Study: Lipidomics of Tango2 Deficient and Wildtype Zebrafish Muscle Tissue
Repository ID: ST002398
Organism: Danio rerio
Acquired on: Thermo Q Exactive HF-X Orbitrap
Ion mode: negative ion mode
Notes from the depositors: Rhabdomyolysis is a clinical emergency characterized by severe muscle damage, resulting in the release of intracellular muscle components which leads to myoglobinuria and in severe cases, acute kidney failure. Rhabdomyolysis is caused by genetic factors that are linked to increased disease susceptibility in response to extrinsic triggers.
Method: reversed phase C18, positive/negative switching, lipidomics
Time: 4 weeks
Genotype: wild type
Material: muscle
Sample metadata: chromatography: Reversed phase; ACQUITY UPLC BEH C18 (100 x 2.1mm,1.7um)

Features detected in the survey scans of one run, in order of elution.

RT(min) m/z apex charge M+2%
7.31 917.5213 7.6e5 - -
7.31 468.1875 5.1e5 - -
7.31 626.2757 3.6e5 - -
7.31 535.7939 3.1e5 - -
7.31 1365.9810 3.1e5 - -
7.31 405.0158 2.8e5 - -
7.31 837.0927 2.8e5 - -
7.33 465.4322 2.3e6 1 -
7.33 789.4740 1.6e6 1 -
7.33 821.5894 1.5e6 1 59
7.33 442.1116 1.5e6 - -
7.33 339.2006 1.5e6 1 -
7.33 841.5058 1.3e6 1 -
7.33 221.8888 1.1e6 - -
7.33 933.4924 9.7e5 1 -
7.33 218.8949 7.5e5 - -
7.33 456.1326 7.4e5 - -
7.33 454.1357 7.2e5 - -
7.33 706.4482 5.1e5 - -
7.33 326.1879 5.1e5 - -
7.33 954.3947 5.0e5 1 -
7.33 990.3733 4.9e5 - -
7.33 223.8858 4.4e5 - -
7.33 1641.0241 3.9e5 1 -
7.33 403.1667 3.9e5 - -
7.33 451.4172 3.4e5 - -
7.33 895.1355 3.4e5 - -
7.33 327.2334 3.2e5 - -
7.33 950.4802 3.0e5 - -
7.33 624.1865 2.8e5 - -
7.33 796.0853 2.7e5 - -
7.33 459.3278 2.3e5 - -
7.35 762.6026 9.8e5 1 -
7.35 860.5705 6.0e5 1 -
7.35 496.1037 4.3e5 - -
7.35 297.2436 3.1e5 - -
7.35 832.5145 3.0e5 - -
7.35 861.0558 2.8e5 - -
7.35 417.0163 2.1e5 - -
7.35 279.1636 2.0e5 - -
7.38 473.2837 2.0e6 1 -
7.38 590.4477 9.8e5 - -
7.38 481.4275 8.8e5 1 -
7.38 862.6298 8.0e5 - -
7.38 470.1991 7.5e5 - -
7.38 465.3413 7.3e5 - -
7.38 409.1376 7.1e5 - -
7.38 297.1532 5.3e5 - -
7.38 404.1613 5.2e5 - -
7.38 425.2587 4.8e5 - -
7.38 411.1353 4.7e5 - -
7.38 564.4000 4.3e5 - -
7.38 423.3852 4.1e5 - -
7.38 864.5415 3.9e5 - -
7.38 650.4621 3.7e5 - -
7.38 393.2410 3.5e5 - -
7.38 551.4700 3.5e5 - -
7.40 325.1852 2.8e6 - -
7.40 428.1564 2.6e6 - -
7.40 309.1749 2.4e6 - -
7.40 311.1694 2.0e6 1 -
7.40 353.2012 2.0e6 1 -
7.40 470.1225 1.8e6 1 86
7.40 419.3541 1.5e6 1 -
7.40 461.1454 1.5e6 1 49
7.40 402.1645 1.5e6 - -
7.40 745.6118 1.5e6 1 -
7.40 717.4524 1.4e6 1 -
7.40 661.4413 1.3e6 1 -
7.40 337.2061 1.3e6 - -
7.40 459.1458 1.3e6 - -
7.40 397.2275 1.2e6 - -
7.40 458.1459 1.2e6 - -
7.40 367.2416 1.0e6 - -
7.40 321.2109 9.6e5 - -
7.40 455.1467 9.2e5 - -
7.40 460.1461 8.2e5 - -
7.40 669.4617 7.8e5 - -
7.40 712.4599 7.6e5 - -
7.40 219.8919 7.5e5 - -
7.40 837.5079 7.2e5 1 -
7.40 381.2325 6.8e5 - -
7.40 521.4590 6.8e5 - -
7.40 697.4926 6.4e5 - -
7.40 441.2534 6.3e5 - -
7.40 382.1823 6.0e5 - -
7.40 409.2063 5.5e5 - -
7.40 419.2403 5.3e5 - -
7.40 485.2801 5.2e5 - -
7.40 537.4899 4.8e5 - -
7.40 474.1164 4.8e5 - -
7.40 381.1956 4.4e5 - -
7.40 399.1850 4.3e5 - -
7.40 579.5020 4.2e5 - -
7.40 657.5071 3.9e5 - -
7.40 523.4745 3.9e5 - -
7.40 563.5059 3.9e5 - -
7.40 539.4698 3.9e5 - -
7.40 411.3487 3.7e5 - -
7.40 367.1951 3.6e5 - -
7.40 495.1095 3.2e5 - -
7.40 453.3960 3.2e5 - -
7.40 565.4862 3.2e5 - -
7.40 540.4282 3.1e5 - -
7.40 489.2790 3.1e5 - -
7.40 553.4848 3.0e5 - -
7.40 408.1405 2.7e5 - -
7.40 249.9781 2.2e5 - -
7.42 735.5844 2.9e6 1 36
7.42 495.4433 1.8e6 1 -
7.42 218.8999 1.3e6 - -
7.42 479.3575 1.2e6 1 -
7.42 715.6149 1.1e6 1 38
7.42 810.4875 1.1e6 1 49
7.42 605.4078 1.1e6 1 -
7.42 474.1932 1.0e6 - -
7.42 535.4749 9.7e5 - -
7.42 888.5046 9.3e5 1 -
7.42 631.5085 6.7e5 - -
7.42 457.1451 6.6e5 - -
7.42 725.6440 5.7e5 - -
7.42 1597.0392 5.7e5 - -
7.42 463.3441 5.5e5 - -
7.42 707.4915 3.8e5 - -
7.42 420.9908 2.8e5 - -
7.42 377.0861 2.7e5 - -
7.42 235.9261 2.3e5 - -
7.44 736.4937 1.3e6 1 -
7.44 903.5075 5.4e5 1 -
7.44 839.4911 3.4e5 - -
7.47 756.4629 1.6e6 1 -
7.47 767.4804 1.3e6 1 -
7.47 494.1071 1.1e6 - -
7.47 481.2031 5.0e5 - -
7.47 795.5069 2.5e5 - -
7.47 407.0319 1.7e5 - -
7.49 201.8019 1.0e6 - -
7.49 440.9973 3.2e5 - -
7.49 1666.9620 2.1e5 - -
7.49 254.9866 2.0e5 - -
7.51 255.8227 1.3e6 - -
7.51 808.5156 1.1e6 1 -
7.51 385.0101 2.8e5 - -
7.51 447.0082 1.8e5 - -
7.53 748.4965 4.8e5 1 -
7.53 782.4992 2.3e5 - -
7.53 225.7984 2.2e5 - -
7.53 373.0101 1.9e5 - -
7.53 321.8142 1.8e5 - -
7.55 823.0764 4.3e5 - -
7.55 842.5582 3.0e5 - -
7.58 863.6174 4.5e5 - -
7.58 1765.9589 3.1e5 - -
7.58 796.0863 2.4e5 - -
7.58 223.8392 2.1e5 - -
7.58 215.8685 2.0e5 - -
7.60 938.5225 3.8e5 - -
7.60 299.8666 1.7e5 - -
7.62 479.4476 3.9e5 - -
7.65 860.5037 5.1e5 1 -
7.65 819.0811 4.8e5 - -
7.65 204.9893 3.1e5 - -
7.65 851.1071 3.0e5 - -
7.65 460.1555 2.2e5 - -
7.65 299.9191 2.0e5 - -
7.65 323.0124 2.0e5 - -
7.65 451.0016 1.6e5 - -
7.67 218.8981 9.0e5 - -
7.67 493.1129 2.2e5 - -
7.67 800.4512 2.2e5 - -
7.67 300.9911 2.1e5 - -
7.67 434.0263 1.9e5 - -
7.69 329.0033 2.0e5 - -
7.71 696.2451 4.0e5 - -
7.71 698.2418 3.8e5 - -
7.71 461.0035 3.6e5 - -
7.71 535.4017 3.5e5 - -
7.71 247.0000 2.4e5 - -
7.71 283.0004 1.9e5 - -
7.71 377.0040 1.8e5 - -
7.74 409.3123 1.7e6 1 -
7.74 815.4902 1.2e6 1 -
7.74 419.3540 5.7e5 - -
7.74 669.0528 3.1e5 - -
7.74 263.8897 2.8e5 - -
7.74 296.9968 2.4e5 - -
7.74 248.9959 2.3e5 - -
7.74 216.9891 2.3e5 - -
7.74 455.0135 1.9e5 - -
7.76 850.5273 1.1e6 1 -
7.76 817.5037 8.7e5 1 -
7.76 407.2961 5.8e5 - -
7.76 743.4690 5.2e5 - -
7.76 1033.4685 4.0e5 1 -
7.76 790.5063 3.6e5 - -
7.76 436.0276 3.3e5 - -
7.76 261.8927 2.8e5 - -
7.76 853.4880 2.5e5 - -
7.76 417.0166 2.2e5 - -
7.76 835.5366 2.0e5 - -
7.76 281.0030 1.6e5 - -
7.78 858.5339 8.2e5 - -
7.78 898.4953 3.0e5 - -
7.78 861.6202 2.8e5 - -
7.78 519.0262 1.9e5 - -
7.78 298.9935 1.7e5 - -
7.81 836.5023 2.0e6 1 34
7.81 914.5187 1.1e6 1 -
7.81 218.8932 9.7e5 - -
7.81 1648.0644 8.3e5 1 79
7.81 839.0938 2.2e5 - -
7.83 929.5223 4.5e5 - -
7.83 863.5899 3.6e5 - -
7.83 960.5133 3.5e5 - -
7.85 770.5010 1.1e6 1 -
7.85 509.4583 3.9e5 - -
7.88 710.4787 7.5e5 1 -
7.88 1624.0606 7.4e5 1 -
7.88 795.5491 4.3e5 - -
7.88 712.4940 3.4e5 - -
7.88 1566.9713 3.0e5 - -
7.90 501.0160 3.4e5 - -
7.90 341.0034 2.8e5 - -
7.92 876.5217 8.2e5 - -
7.92 324.9908 3.2e5 - -
7.92 593.5175 2.8e5 - -
7.92 387.0249 2.6e5 - -
7.92 320.9968 2.5e5 - -
7.94 812.5020 2.3e6 1 54
7.94 890.5193 1.6e6 1 -
7.94 614.4476 1.3e6 1 -
7.94 1590.0323 6.7e5 1 63
7.94 572.3319 5.2e5 - -
7.94 888.0653 4.5e5 - -
7.94 1365.9787 3.7e5 - -
7.94 373.0108 2.8e5 - -
7.97 1600.0629 3.0e6 1 47
7.97 473.2835 1.1e6 - -
7.97 277.2175 5.4e5 - -
7.97 1668.0549 5.3e5 1 -
7.97 936.5106 5.2e5 - -
7.97 830.4975 2.9e5 - -
7.97 305.0027 1.9e5 - -
7.97 232.9318 1.8e5 - -
7.99 839.5218 1.9e6 1 -
7.99 1674.0827 1.6e6 1 53
7.99 886.5181 1.0e6 1 43
7.99 791.4892 6.8e5 1 76
7.99 1009.4670 6.6e5 1 -
7.99 913.5378 5.7e5 1 -
7.99 1610.0267 5.5e5 1 -
7.99 715.6144 5.5e5 - -
7.99 1574.0503 3.8e5 - -
7.99 332.1131 2.2e5 - -
7.99 605.4676 2.0e5 - -
8.01 855.5051 1.7e6 1 -
8.01 1536.0127 1.3e6 1 40
8.01 741.4743 1.1e6 1 -
8.01 832.4953 4.2e5 - -
8.01 864.5168 3.5e5 - -
8.01 970.4665 3.4e5 - -
8.04 719.4679 1.5e6 1 -
8.04 964.5346 5.1e5 - -
8.04 823.0768 4.9e5 - -
8.06 826.4670 9.1e5 1 -
8.06 590.4476 6.2e5 - -
8.06 339.2003 2.3e5 - -
8.08 834.5316 1.1e6 1 -
8.08 905.5217 9.6e5 - -
8.08 219.8455 9.5e5 - -
8.08 945.4135 3.6e5 - -
8.08 775.5141 3.5e5 - -
8.08 701.5859 3.4e5 - -
8.08 283.2645 2.4e5 - -
8.10 876.5423 1.8e6 1 -
8.10 816.5211 6.8e5 1 -
8.10 846.0829 4.1e5 - -
8.10 431.0121 3.5e5 - -
8.10 860.5480 3.4e5 - -
8.10 921.1727 3.2e5 - -
8.10 494.1063 3.2e5 - -
8.10 207.8367 2.0e5 - -
8.13 367.0183 3.3e5 - -
8.13 434.0267 3.1e5 - -
8.15 566.4438 1.2e6 1 -
8.15 461.0032 2.9e5 - -
8.17 889.5358 1.5e6 - -
8.17 864.5178 1.1e6 - -
8.17 1650.0807 1.1e6 1 58
8.17 1586.0271 9.3e5 1 -
8.17 785.5202 7.3e5 - -
8.17 792.4733 6.0e5 - -
8.17 420.9907 3.1e5 - -
8.17 259.0003 2.2e5 - -
8.19 940.5354 1.2e6 1 -
8.19 869.5359 5.1e5 1 -
8.19 986.5248 3.7e5 - -
8.19 493.3727 3.3e5 - -
8.19 863.6238 3.1e5 - -
8.22 862.5185 2.2e6 - -
8.22 1700.0961 1.7e6 1 60
8.22 1706.0472 8.2e5 1 -
8.22 1059.4834 5.3e5 - -
8.22 301.6927 3.9e5 - -
8.22 924.5138 3.8e5 - -
8.22 397.3329 3.6e5 - -
8.24 1636.0413 2.5e6 1 61
8.24 770.5005 1.4e6 1 -
8.24 1562.0268 1.4e6 1 -
8.24 876.4840 1.3e6 1 -
8.24 1612.0456 1.1e6 1 -
8.24 708.4633 9.3e5 1 -
8.24 724.4941 9.2e5 1 -
8.24 995.4293 8.0e5 1 -
8.24 710.4785 7.5e5 1 -
8.24 802.4685 6.6e5 - -
8.24 882.5260 5.3e5 - -
8.24 471.0249 3.3e5 - -
8.24 401.0044 1.7e5 - -
8.26 231.9318 1.4e6 - -
8.26 1565.9653 7.8e5 - -
8.26 860.5096 6.0e5 1 -
8.26 906.5250 5.5e5 - -
8.26 362.2378 4.7e5 - -
8.26 207.1389 4.3e5 - -
8.26 829.4903 4.0e5 - -
8.26 857.5144 3.3e5 - -
8.26 481.0097 2.2e5 - -
8.28 855.5053 2.2e6 - -
8.28 446.3776 1.4e6 1 -
8.28 616.4637 6.6e5 1 -
8.28 780.5226 5.7e5 - -
8.28 746.4816 4.8e5 - -
8.28 411.0060 3.5e5 - -
8.30 852.5438 2.4e6 1 -
8.30 792.5223 7.2e5 1 -
8.30 910.1446 3.4e5 - -
8.33 791.4672 9.1e5 - -
8.33 574.4530 8.2e5 - -
8.33 900.4834 6.2e5 1 -
8.33 910.5627 4.9e5 - -
8.33 843.5072 3.7e5 - -
8.33 788.4890 3.6e5 - -
8.35 1023.6630 7.5e5 1 -
8.35 381.3379 3.9e5 - -
8.35 796.0853 3.4e5 - -
8.37 938.5945 9.6e5 1 -
8.37 832.5527 8.5e5 - -
8.37 863.4967 7.9e5 - -
8.37 741.4741 5.8e5 - -
8.37 830.5371 5.6e5 - -
8.37 1752.1198 3.3e5 - -
8.37 919.1691 3.0e5 - -
8.37 332.9969 2.9e5 - -
8.39 912.5339 2.5e6 1 52
8.39 1800.1262 2.0e6 1 74
8.39 990.5510 1.8e6 1 -
8.39 939.5533 1.4e6 1 -
8.39 974.5783 1.1e6 1 -
8.39 890.5586 1.0e6 1 -
8.39 355.3225 8.9e5 - -
8.39 793.5071 7.6e5 - -
8.39 1109.4987 6.5e5 1 -
8.39 1776.1315 6.2e5 1 -
8.39 974.5260 5.0e5 - -
8.39 669.0515 3.2e5 - -
8.39 228.9892 2.5e5 - -
8.42 1662.0600 2.1e6 1 52
8.42 817.5046 1.3e6 1 67
8.42 888.5334 6.7e5 - -
8.42 836.5487 5.2e5 - -
8.42 563.5054 5.1e5 - -
8.42 565.5209 3.9e5 - -
8.42 592.4346 3.7e5 - -
8.42 356.3254 3.6e5 - -
8.42 440.9968 3.4e5 - -
8.42 344.9967 2.6e5 - -
8.44 1726.1104 8.5e5 1 -
8.44 842.4548 4.8e5 - -
8.44 411.0060 3.9e5 - -
8.44 931.5354 3.2e5 - -
8.44 431.0123 2.5e5 - -
8.46 852.4832 1.3e6 1 -
8.46 1676.0975 5.5e5 1 -
8.46 1577.0639 3.9e5 - -
8.46 869.4728 3.7e5 - -
8.46 264.9901 2.8e5 - -
8.46 405.0157 2.6e5 - -
8.48 507.4794 3.0e6 1 -
8.48 1538.0265 1.5e6 1 60
8.48 842.5360 1.5e6 1 -
8.48 862.6163 1.0e6 - -
8.48 591.4314 7.0e5 - -
8.48 819.5208 6.2e5 1 -
8.48 971.4277 5.5e5 - -
8.48 755.4894 4.1e5 - -
8.51 750.5097 1.9e6 - -
8.51 916.5358 1.0e6 1 -
8.51 1642.0711 6.8e5 - -
8.51 840.5150 5.4e5 - -
